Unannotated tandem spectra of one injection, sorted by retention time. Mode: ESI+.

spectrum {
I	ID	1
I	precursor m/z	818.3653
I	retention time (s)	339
m/z height
123.081 9
333.083 19
334.087 12
335.096 18
347.101 40
348.108 19
361.094 11
362.113 58
363.118 19
376.088 31
377.099 53
378.105 23
442.138 9
454.138 20
455.148 93
456.154 33
457.156 9
484.178 15
500.177 29
523.212 9
726.339 18
754.326 10
769.330 12
770.315 9
785.353 100
786.354 41
787.349 9
818.359 16
}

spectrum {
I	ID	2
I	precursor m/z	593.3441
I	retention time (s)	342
m/z height
80.949 2
82.945 2
124.075 7
180.101 100
181.103 19
301.153 4
303.171 53
304.173 14
305.174 3
343.164 17
344.171 8
345.173 3
468.252 8
469.251 3
}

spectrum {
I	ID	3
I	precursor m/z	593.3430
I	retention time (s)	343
m/z height
124.075 6
180.102 100
181.105 11
301.154 18
302.158 3
303.170 36
304.172 8
305.176 2
343.164 14
344.171 10
345.173 2
466.233 2
468.248 6
469.254 4
}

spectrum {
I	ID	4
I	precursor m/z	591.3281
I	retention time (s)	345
m/z height
122.060 3
124.074 6
164.069 3
180.101 100
181.104 14
301.154 36
302.159 5
303.171 34
304.173 6
343.164 19
344.171 16
466.234 4
468.250 9
469.250 3
}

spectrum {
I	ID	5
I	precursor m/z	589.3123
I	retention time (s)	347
m/z height
105.069 2
115.074 3
120.079 3
122.060 13
123.041 2
124.071 5
164.068 9
180.101 100
181.104 10
241.140 3
301.154 61
302.158 10
303.172 24
304.175 3
343.164 35
344.170 19
345.155 2
345.179 3
459.212 2
466.227 7
467.237 8
468.248 9
469.251 4
493.206 2
}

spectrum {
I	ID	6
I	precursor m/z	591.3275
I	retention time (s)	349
m/z height
120.079 4
123.062 4
124.078 4
180.101 100
181.105 12
301.152 44
302.158 14
303.170 24
304.174 4
343.163 30
344.168 17
466.229 8
468.244 6
}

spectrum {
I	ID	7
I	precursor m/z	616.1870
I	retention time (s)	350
m/z height
202.085 14
311.129 14
313.154 13
325.152 12
331.949 15
393.970 22
395.232 14
413.979 19
415.981 11
475.982 10
477.992 34
493.191 11
540.013 44
557.163 46
558.017 19
558.157 11
613.306 25
616.179 100
}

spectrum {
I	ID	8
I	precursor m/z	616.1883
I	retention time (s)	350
m/z height
164.918 29
270.010 21
283.140 18
311.145 25
393.967 18
415.979 19
475.997 40
477.993 30
540.006 100
557.166 93
558.016 22
558.161 19
614.195 31
}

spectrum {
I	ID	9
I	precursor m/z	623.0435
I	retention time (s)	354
m/z height
269.939 4
289.943 4
331.951 6
351.960 6
353.954 4
391.974 4
393.971 20
413.978 12
415.971 11
455.990 15
457.982 7
475.993 16
477.992 33
494.004 4
540.006 81
541.008 7
558.017 23
623.034 100
}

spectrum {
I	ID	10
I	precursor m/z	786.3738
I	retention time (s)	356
m/z height
95.085 8
107.085 9
123.080 19
135.080 7
137.095 5
145.100 5
147.116 5
151.075 52
152.078 5
153.090 11
161.095 8
163.111 27
173.096 7
175.111 8
179.106 14
191.106 17
193.121 5
209.117 8
297.184 8
315.195 7
362.113 22
694.313 5
736.323 10
737.326 5
754.333 100
755.336 54
756.340 14
768.349 6
}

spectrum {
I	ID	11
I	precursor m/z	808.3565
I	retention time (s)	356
m/z height
369.085 19
370.085 4
383.088 4
384.096 5
447.240 4
477.128 3
506.170 5
507.173 3
550.128 4
662.285 27
663.290 21
664.291 5
716.294 13
717.294 9
718.300 4
722.305 13
723.317 4
748.322 50
749.325 35
750.329 12
751.329 4
754.334 8
755.340 5
776.315 100
777.320 45
778.323 15
779.324 3
790.333 4
}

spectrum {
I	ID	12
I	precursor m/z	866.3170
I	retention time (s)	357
m/z height
347.107 5
445.067 6
537.126 6
540.144 8
550.131 10
551.138 7
568.142 12
582.163 11
600.151 5
650.185 5
663.292 5
674.205 5
732.265 6
748.315 10
776.335 7
777.321 11
792.278 18
798.284 6
808.344 100
809.345 55
810.337 23
811.277 4
824.315 7
825.312 7
826.319 5
831.317 7
842.315 12
843.314 12
}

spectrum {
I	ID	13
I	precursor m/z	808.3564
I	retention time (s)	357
m/z height
151.075 5
347.101 3
369.084 16
370.089 4
384.094 4
447.237 4
506.168 6
550.130 9
568.140 4
662.284 23
663.288 17
664.292 5
716.295 19
717.299 9
722.306 14
723.310 5
748.321 48
749.328 33
750.331 13
754.335 17
755.337 7
776.316 100
777.321 52
778.323 17
786.359 6
787.365 4
792.280 7
793.287 4
}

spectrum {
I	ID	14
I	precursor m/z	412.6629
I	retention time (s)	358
m/z height
95.084 23
209.047 18
220.045 17
227.054 32
228.049 22
249.078 27
251.059 17
252.061 18
262.074 18
267.082 32
270.073 24
271.078 52
276.070 69
277.063 35
279.077 90
280.083 43
285.075 100
286.083 40
294.081 34
305.087 17
314.092 22
347.102 17
362.112 89
363.115 21
367.135 47
397.140 44
400.059 29
}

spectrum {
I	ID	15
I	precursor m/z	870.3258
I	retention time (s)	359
m/z height
522.127 11
528.153 6
540.144 17
541.154 6
550.131 19
551.128 5
558.160 7
568.136 11
583.152 7
650.195 10
670.224 5
674.211 10
716.294 8
722.300 6
732.263 9
776.321 15
777.318 7
792.277 15
808.342 100
809.346 74
810.294 6
810.349 20
824.314 20
825.321 10
830.318 17
831.328 9
842.314 24
843.320 12
}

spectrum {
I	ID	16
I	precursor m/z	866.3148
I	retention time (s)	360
m/z height
522.126 3
540.153 3
550.127 9
558.164 5
568.133 3
572.103 4
582.171 4
583.148 3
643.996 3
650.191 5
662.211 4
716.312 7
717.309 4
732.270 3
748.320 4
748.349 5
766.275 3
776.308 7
777.320 3
792.271 9
808.340 100
809.344 60
810.347 11
824.311 8
830.315 9
831.323 4
842.310 8
843.311 5
}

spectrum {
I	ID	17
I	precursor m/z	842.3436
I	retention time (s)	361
m/z height
786.361 8
787.377 5
798.256 6
808.341 100
809.341 53
810.352 15
830.322 46
831.346 17
832.328 10
840.456 6
}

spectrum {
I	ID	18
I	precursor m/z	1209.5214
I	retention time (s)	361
m/z height
808.346 100
809.339 42
810.339 12
811.348 5
}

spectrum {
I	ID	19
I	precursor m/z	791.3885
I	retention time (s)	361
m/z height
95.085 14
107.085 14
123.080 26
124.083 8
135.080 12
151.075 72
152.078 22
153.089 15
161.095 10
163.111 40
164.114 14
175.110 9
179.106 20
180.109 8
191.106 22
192.109 10
209.117 10
297.185 8
362.112 23
363.116 21
737.326 15
738.326 8
755.337 100
756.339 56
757.343 15
769.356 9
787.368 20
788.364 10
}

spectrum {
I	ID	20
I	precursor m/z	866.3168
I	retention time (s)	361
m/z height
123.079 4
197.076 4
329.163 4
369.077 4
540.158 7
550.134 9
551.135 7
568.141 9
662.290 5
716.291 4
732.266 5
748.323 5
749.324 4
765.323 4
776.310 7
777.322 10
792.283 7
793.295 7
798.292 5
808.348 100
809.347 49
810.351 14
824.303 8
825.316 8
830.315 14
831.315 4
842.328 7
843.316 7
}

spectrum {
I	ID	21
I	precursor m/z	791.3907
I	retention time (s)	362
m/z height
95.085 12
107.084 11
123.080 23
135.080 9
137.095 7
147.116 7
151.075 60
152.078 21
153.089 12
161.095 9
163.111 32
164.115 14
175.111 8
179.106 17
180.109 8
191.107 18
192.109 7
193.121 8
209.116 11
362.113 18
363.115 14
737.328 15
738.333 7
755.337 100
756.340 54
757.342 14
787.364 19
788.368 11
}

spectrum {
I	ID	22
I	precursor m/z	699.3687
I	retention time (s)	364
m/z height
151.076 30
309.124 22
341.147 23
437.193 100
537.299 34
}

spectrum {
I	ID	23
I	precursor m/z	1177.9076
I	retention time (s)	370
m/z height
357.278 100
358.281 24
359.285 3
375.289 34
376.292 9
393.299 7
394.303 3
749.571 4
750.574 2
785.593 18
786.597 10
787.601 3
}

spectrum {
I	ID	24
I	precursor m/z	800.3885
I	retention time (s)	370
m/z height
107.086 6
135.115 5
137.094 4
159.118 5
165.091 19
177.126 16
189.164 4
193.122 5
195.140 3
221.153 4
329.209 6
357.278 100
358.282 25
359.282 4
361.080 8
362.114 7
375.292 9
415.281 19
416.288 4
431.248 5
433.296 3
449.254 8
450.256 5
750.342 4
768.352 30
769.350 14
782.366 4
787.535 5
}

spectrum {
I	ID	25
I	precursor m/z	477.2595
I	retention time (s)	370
m/z height
93.069 2
123.039 2
137.094 2
395.223 22
396.224 4
413.234 38
414.240 14
415.273 2
431.246 99
432.251 21
433.252 3
449.257 100
450.261 24
451.261 7
452.253 2
467.267 10
468.262 3
}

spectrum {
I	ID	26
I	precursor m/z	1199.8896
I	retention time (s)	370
m/z height
357.278 3
415.281 100
416.285 27
417.289 3
433.292 15
434.294 3
611.425 4
611.930 4
807.575 28
808.341 10
808.577 14
809.348 6
809.581 5
}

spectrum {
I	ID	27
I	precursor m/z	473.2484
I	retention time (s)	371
m/z height
80.946 30
123.040 10
133.099 4
161.132 6
255.104 4
395.226 24
400.435 4
413.236 47
414.228 5
431.245 93
449.256 100
450.264 22
456.300 5
467.268 10
468.278 5
}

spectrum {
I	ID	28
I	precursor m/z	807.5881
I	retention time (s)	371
m/z height
357.278 7
358.279 2
415.282 100
416.286 26
417.289 4
433.293 15
434.298 3
776.320 2
}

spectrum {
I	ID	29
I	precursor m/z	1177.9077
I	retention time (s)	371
m/z height
357.279 100
358.281 24
359.285 3
375.289 33
376.293 8
393.298 8
394.307 3
749.573 3
750.576 2
785.593 17
786.594 9
787.592 2
}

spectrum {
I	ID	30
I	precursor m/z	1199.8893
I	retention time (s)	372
m/z height
357.279 2
415.281 100
416.286 26
417.291 6
433.294 11
434.293 4
807.575 32
808.345 17
808.579 18
809.347 6
809.584 7
810.345 3
}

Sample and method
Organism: Homo sapiens
Mass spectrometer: maXis
Sample: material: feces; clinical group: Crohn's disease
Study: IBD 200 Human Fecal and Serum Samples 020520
